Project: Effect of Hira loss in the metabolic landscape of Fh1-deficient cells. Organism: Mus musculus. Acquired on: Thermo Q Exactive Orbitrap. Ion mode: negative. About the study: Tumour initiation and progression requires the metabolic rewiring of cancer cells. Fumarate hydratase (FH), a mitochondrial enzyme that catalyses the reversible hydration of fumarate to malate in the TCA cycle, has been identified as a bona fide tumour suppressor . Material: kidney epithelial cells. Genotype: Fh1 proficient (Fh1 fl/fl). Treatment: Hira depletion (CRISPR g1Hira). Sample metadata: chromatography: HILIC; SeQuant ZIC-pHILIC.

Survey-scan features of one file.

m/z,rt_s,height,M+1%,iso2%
171.007,675,1.6e7,3,-
229.083,675,5.1e6,10,-
175.025,675,3.5e6,7,-
139.007,675,3.0e6,4,-
87.009,675,1.4e6,-,-
203.068,676,4.9e6,8,2
117.019,676,4.7e6,-,-
233.078,678,3.9e6,8,-
117.020,680,1.2e7,4,1
239.017,680,1.6e6,5,11
129.020,680,1.3e6,-,-
147.030,684,1.3e7,5,1
129.020,685,2.0e6,5,-
101.061,685,1.9e6,-,-
246.969,686,2.2e6,-,-
476.076,686,1.8e6,15,-
101.024,686,1.3e6,-,-
168.991,687,5.9e6,3,-
338.989,688,4.8e6,7,3
101.024,690,4.4e6,-,-
78.959,690,2.2e6,-,-
606.076,691,3.3e7,21,5
302.534,691,1.4e6,21,-
210.029,692,1.2e7,4,1
115.077,692,2.3e6,-,-
192.018,692,1.5e6,6,-
145.014,695,3.0e7,6,1
101.024,695,7.6e6,4,1
200.987,699,1.9e6,7,4
94.981,700,4.5e6,-,-
166.055,701,6.3e6,-,-
333.060,702,1.2e7,10,2
132.030,702,1.7e6,4,-
199.970,704,3.0e6,-,-
229.012,704,2.3e6,5,-
219.063,704,1.9e6,-,-
191.020,704,1.6e6,-,-
170.997,705,2.9e6,4,4
96.970,707,9.9e7,0,1
176.936,707,3.2e7,-,-
78.959,707,1.2e7,-,-
426.023,708,4.4e6,12,3
78.959,710,2.3e7,0,-
236.903,710,2.0e6,-,-
143.108,710,1.7e6,-,-
96.970,712,2.0e8,0,-
292.924,712,3.3e7,1,2
174.947,712,7.4e6,-,-
334.880,712,4.4e6,5,3
390.901,712,4.0e6,-,-
308.058,712,2.7e6,10,5
194.947,713,1.6e8,0,2
176.936,713,9.1e7,0,1
78.959,713,2.3e7,0,-
254.914,713,7.6e6,-,-
94.981,713,2.4e6,-,-
158.926,713,2.1e6,-,-
133.014,714,2.3e7,-,-
414.847,714,4.7e6,5,-
512.824,716,4.9e6,6,6
230.992,719,1.4e6,-,-
133.014,720,2.2e8,4,1
115.004,720,1.7e7,4,1
275.022,720,3.3e6,8,-
78.959,728,1.2e7,-,-
101.061,731,1.9e6,-,-
139.007,732,1.5e6,-,-
96.970,734,8.1e7,-,-
143.108,735,1.7e6,-,-
96.960,736,2.3e6,-,-
168.991,736,2.1e6,3,-
101.061,741,1.8e6,-,-
96.960,742,2.9e6,-,-
565.049,743,2.1e7,18,4
78.959,743,5.4e6,-,-
402.996,743,3.2e6,10,3
170.997,743,2.0e6,-,-
91.022,744,1.9e6,-,-
139.007,745,2.3e6,-,-
184.002,747,2.2e6,3,-
101.061,747,1.9e6,-,-
132.030,747,1.3e6,-,-
175.036,750,2.1e6,5,3
196.895,751,4.9e6,-,-
216.982,754,1.8e6,7,5
425.082,754,1.3e6,16,8
170.997,756,2.2e6,-,-
78.959,757,3.9e6,-,-
259.023,758,2.7e6,7,2
505.990,759,2.3e7,12,4
426.023,759,1.4e6,-,-
184.986,765,4.1e6,4,1
78.959,765,3.3e6,-,-
101.061,765,2.0e6,-,-
170.997,767,2.0e6,-,-
78.959,768,3.0e6,-,-
96.970,772,2.4e7,-,-
166.055,773,4.6e6,-,-
170.997,773,2.2e6,5,5
157.124,773,1.8e6,-,-
139.007,774,2.1e6,4,-
166.055,779,4.3e6,-,-
138.971,781,4.2e6,2,4
166.055,785,4.6e6,-,-
194.937,786,4.7e6,-,-
611.146,786,2.4e6,25,9
305.069,786,1.8e6,22,-
143.108,786,1.7e6,-,-
282.954,786,1.4e6,-,-
371.539,789,1.3e6,30,-
194.928,791,4.4e7,0,9
96.960,791,2.5e7,-,-
129.020,791,2.2e6,-,-
264.943,793,2.1e7,3,5
96.970,793,1.8e7,-,-
166.975,793,8.1e6,4,-
78.959,793,3.5e6,-,-
176.927,793,3.3e6,-,-
157.124,793,1.9e6,-,-
261.073,793,1.5e6,10,-
129.020,795,5.9e6,6,1
111.009,796,1.4e6,6,-
173.009,797,1.2e7,7,1
101.061,800,2.0e6,-,-
154.966,801,1.9e6,2,4
170.997,802,1.6e6,-,-
139.007,804,1.5e6,-,-
482.962,809,8.8e6,9,-
143.108,811,1.7e6,-,-
78.959,811,1.6e6,-,-
170.997,813,1.9e6,-,-
101.061,818,1.9e6,-,-
96.970,821,1.3e7,-,-
194.947,821,3.9e6,-,-
157.124,822,1.7e6,-,-
176.936,823,1.9e6,-,-
139.007,824,2.1e6,-,-
166.055,825,4.3e6,-,-
96.970,829,1.1e7,-,-
139.007,829,2.1e6,-,-
166.055,835,4.4e6,-,-
157.124,837,1.8e6,-,-
101.061,838,1.9e6,-,-
196.895,842,5.4e6,-,-
166.055,842,4.2e6,-,-
96.970,844,1.1e7,-,-
579.029,849,1.8e7,18,5
89.024,849,1.5e6,-,-
96.970,855,8.4e6,-,-
101.061,855,1.8e6,-,-
139.007,856,1.8e6,-,-
170.997,857,2.0e6,-,-
96.960,859,1.8e6,-,-
101.061,864,1.9e6,-,-
254.914,866,1.8e6,-,-
96.970,868,8.3e6,-,-
139.007,868,2.0e6,-,-
96.970,876,7.7e6,-,-
101.061,877,1.9e6,-,-
94.981,880,3.2e6,-,-
145.098,880,2.7e6,6,-
166.055,885,4.4e6,-,-
194.906,890,2.7e6,-,-
96.970,894,6.6e6,-,-
157.124,897,1.7e6,-,-
111.009,898,2.0e6,5,-
191.020,900,3.6e7,7,-
173.105,900,7.1e6,6,-
96.970,904,6.2e6,-,-
166.055,907,4.3e6,-,-
143.108,907,1.7e6,-,-
101.061,910,1.9e6,-,-
112.937,911,3.6e6,-,-
101.061,914,1.8e6,-,-
96.970,918,6.0e6,-,-
157.124,918,1.8e6,-,-
196.976,921,3.7e6,4,4
101.061,921,1.9e6,-,-
96.970,925,6.1e6,-,-
166.055,932,4.4e6,-,-
101.061,932,1.9e6,-,-
139.007,945,2.0e6,-,-
96.970,950,4.8e6,-,-
91.022,953,1.8e6,-,-
143.108,954,1.6e6,-,-
101.061,957,2.0e6,-,-
96.970,964,4.6e6,-,-
166.055,964,4.2e6,-,-
238.892,964,1.3e6,-,-
318.859,973,1.6e6,-,-
96.970,976,4.1e6,-,-
172.958,988,1.9e6,-,-
101.061,988,1.8e6,-,-
94.981,989,4.1e6,-,-
157.124,994,1.7e6,-,-
166.958,995,6.8e6,-,-
100.986,997,3.2e7,-,-
80.012,998,8.2e6,-,-
356.905,1001,2.2e6,-,-
140.978,1002,1.8e7,-,-
465.857,1002,2.0e6,-,-
164.965,1002,1.3e6,-,-
359.892,1003,5.5e6,6,-
293.920,1003,5.4e6,15,-
171.961,1003,3.6e6,-,-
246.943,1003,3.0e6,-,-
190.955,1003,2.8e6,-,-
343.897,1003,2.1e6,-,-
526.828,1003,2.0e6,-,-
204.971,1003,1.8e6,-,-
416.900,1003,1.3e6,-,-
188.940,1004,7.1e7,3,-
100.986,1004,6.8e7,-,-
367.883,1004,4.1e7,5,-
824.727,1004,2.0e7,10,5
546.826,1004,1.6e7,7,5
738.759,1004,6.1e6,14,-
579.811,1004,5.3e6,11,-
652.791,1004,4.2e6,13,90
401.371,1004,3.8e6,13,-
368.385,1004,3.6e6,54,-
277.925,1004,3.5e6,-,-
314.901,1004,3.5e6,-,-
844.723,1004,3.2e6,11,-
227.948,1004,2.3e6,-,-
613.300,1004,2.0e6,-,-
802.743,1004,1.8e6,-,-
643.799,1004,1.6e6,-,-
310.936,1004,1.5e6,-,-
754.084,1004,1.4e6,-,-
696.780,1004,1.4e6,-,-
633.295,1004,1.3e6,57,-
560.317,1004,1.3e6,65,-
228.932,1005,1.6e8,2,1
162.960,1005,1.5e8,-,-
400.869,1005,1.3e8,5,2
334.897,1005,1.0e8,4,2
294.904,1005,9.2e7,4,2
440.862,1005,4.4e7,5,3
347.887,1005,4.4e7,5,-
612.798,1005,3.7e7,9,3
506.833,1005,3.0e7,7,3
312.915,1005,2.6e7,-,-
268.925,1005,2.6e7,3,2
718.763,1005,1.5e7,10,3
665.781,1005,1.1e7,12,-
272.922,1005,1.0e7,4,4
559.816,1005,1.0e7,8,-
632.794,1005,9.5e6,8,-
685.776,1005,7.8e6,11,-
771.745,1005,5.0e6,19,-
187.956,1005,4.9e6,-,-
348.388,1005,4.6e6,49,-
453.851,1005,3.9e6,8,-
202.953,1005,3.5e6,-,-
256.927,1005,2.9e6,-,-
758.754,1005,2.2e6,23,55
96.988,1005,2.2e6,-,-
877.710,1005,2.0e6,-,-
666.282,1005,2.0e6,68,-
590.817,1005,1.9e6,-,-
601.808,1005,1.8e6,-,-
683.441,1005,1.6e6,-,-
739.260,1005,1.3e6,68,-
719.264,1005,1.3e6,114,-
484.852,1006,8.1e6,8,2
253.928,1006,4.7e6,3,-
378.887,1006,4.4e6,3,-
399.885,1006,3.9e6,-,-
791.741,1006,3.4e6,-,-
389.878,1006,2.7e6,-,-
362.892,1006,2.2e6,-,-
296.920,1006,2.1e6,-,-
270.943,1006,1.7e6,-,-
402.885,1006,1.6e6,-,-
376.908,1006,1.5e6,-,-
165.974,1006,1.4e6,-,-
749.763,1006,1.3e6,-,-
686.278,1006,1.3e6,68,-
122.968,1008,4.8e7,-,-
166.958,1008,4.1e7,-,-
184.968,1008,3.2e7,3,-
206.950,1008,2.6e7,-,-
145.984,1008,1.9e6,-,-
147.963,1008,1.9e6,-,-
81.991,1008,1.4e6,-,-
144.976,1009,1.9e7,2,2
80.012,1009,9.8e6,4,-
163.964,1009,1.7e6,-,-
100.986,1010,6.4e7,1,-
693.763,1010,2.0e6,24,-
726.749,1010,1.8e6,-,-
779.731,1010,1.5e6,-,-
620.785,1011,3.7e6,12,-
567.803,1011,2.7e6,17,-
673.767,1011,2.6e6,14,-
640.780,1011,2.5e6,13,-
746.746,1011,1.3e6,-,-
408.856,1012,1.0e7,9,-
355.874,1012,8.7e6,8,-
375.870,1012,7.4e6,11,-
116.960,1012,5.1e6,-,-
840.701,1012,3.8e6,16,11
461.839,1012,1.9e6,-,-
587.798,1012,1.7e6,34,-
456.836,1013,1.2e7,6,7
522.808,1013,9.1e6,6,9
628.772,1013,8.0e6,11,7
562.800,1013,5.3e6,8,9
734.737,1013,3.9e6,11,3
681.755,1013,1.5e6,-,-
415.859,1013,1.4e6,-,-
668.765,1013,1.3e6,-,-
416.843,1015,3.0e7,6,5
350.871,1015,2.6e7,4,6
363.861,1015,4.6e6,15,-
500.826,1015,3.2e6,-,-
578.774,1015,3.1e6,-,-
383.857,1015,2.9e6,14,-
750.711,1015,2.4e6,-,-
856.675,1015,2.4e6,-,-
394.861,1015,2.2e6,-,-
469.825,1015,1.3e6,21,-
244.906,1016,4.0e7,3,9
310.878,1016,3.3e7,4,7
95.986,1016,6.3e6,-,-
472.810,1016,6.0e6,5,14
538.782,1016,5.0e6,6,15
644.746,1016,4.1e6,14,13
288.896,1016,3.7e6,-,-
424.830,1016,3.0e6,26,-
328.889,1016,2.1e6,-,-
269.902,1016,1.7e6,-,-
309.894,1016,1.6e6,-,-
594.748,1016,1.5e6,-,-
432.817,1017,1.2e7,7,13
516.800,1017,2.4e6,8,12
222.924,1017,2.2e6,-,-
371.848,1017,1.5e6,27,-
410.835,1017,1.5e6,-,-
766.685,1017,1.4e6,-,-
204.914,1018,4.4e7,3,7
178.934,1018,1.5e7,-,-
366.845,1018,1.0e7,4,14
160.950,1018,7.1e6,2,10
200.942,1018,5.3e6,-,-
554.756,1018,2.4e6,-,-
660.720,1018,1.6e6,11,33
180.933,1018,1.3e6,-,-
116.960,1019,1.5e7,1,7
260.880,1019,1.5e7,2,14
138.942,1019,1.4e7,1,8
326.852,1019,1.3e7,4,15
182.932,1019,1.2e7,3,8
139.976,1019,4.8e6,-,-
448.791,1019,4.3e6,6,22
72.970,1019,3.8e6,-,-
382.819,1019,3.7e6,5,17
156.952,1019,2.7e6,-,-
488.784,1019,2.4e6,-,-
532.774,1019,1.4e6,-,-
220.888,1020,1.7e7,2,15
95.986,1020,8.1e6,-,-
342.826,1020,3.6e6,3,22
304.870,1020,2.8e6,6,14
276.854,1020,2.3e6,-,-
198.906,1021,2.0e6,-,-
236.862,1021,1.8e6,-,-
154.916,1021,1.7e6,-,-
100.986,1025,1.6e7,-,-
80.012,1027,1.8e6,-,-
96.970,1028,2.0e6,-,-
101.061,1032,1.8e6,-,-
94.981,1034,4.0e6,-,-
96.970,1037,2.3e6,-,-
94.981,1045,4.1e6,-,-
96.970,1045,2.4e6,-,-
101.061,1053,1.8e6,-,-
94.981,1062,4.2e6,-,-
101.061,1071,1.7e6,-,-
94.981,1079,4.4e6,-,-
96.970,1079,2.4e6,-,-
172.958,1086,2.1e6,-,-
96.970,1091,2.3e6,-,-
94.981,1093,4.2e6,-,-
101.061,1102,1.7e6,-,-
101.061,1111,1.7e6,-,-
94.981,1115,3.9e6,-,-
101.061,1122,1.7e6,-,-
94.981,1124,4.0e6,-,-
94.981,1130,3.9e6,-,-
96.970,1130,2.1e6,-,-
101.061,1136,1.7e6,-,-
101.061,1141,1.7e6,-,-
96.970,1143,2.0e6,-,-
96.970,1148,1.9e6,-,-
191.020,1158,4.8e6,7,-
101.061,1158,1.7e6,-,-
101.061,1170,1.7e6,-,-
96.970,1180,1.8e6,-,-
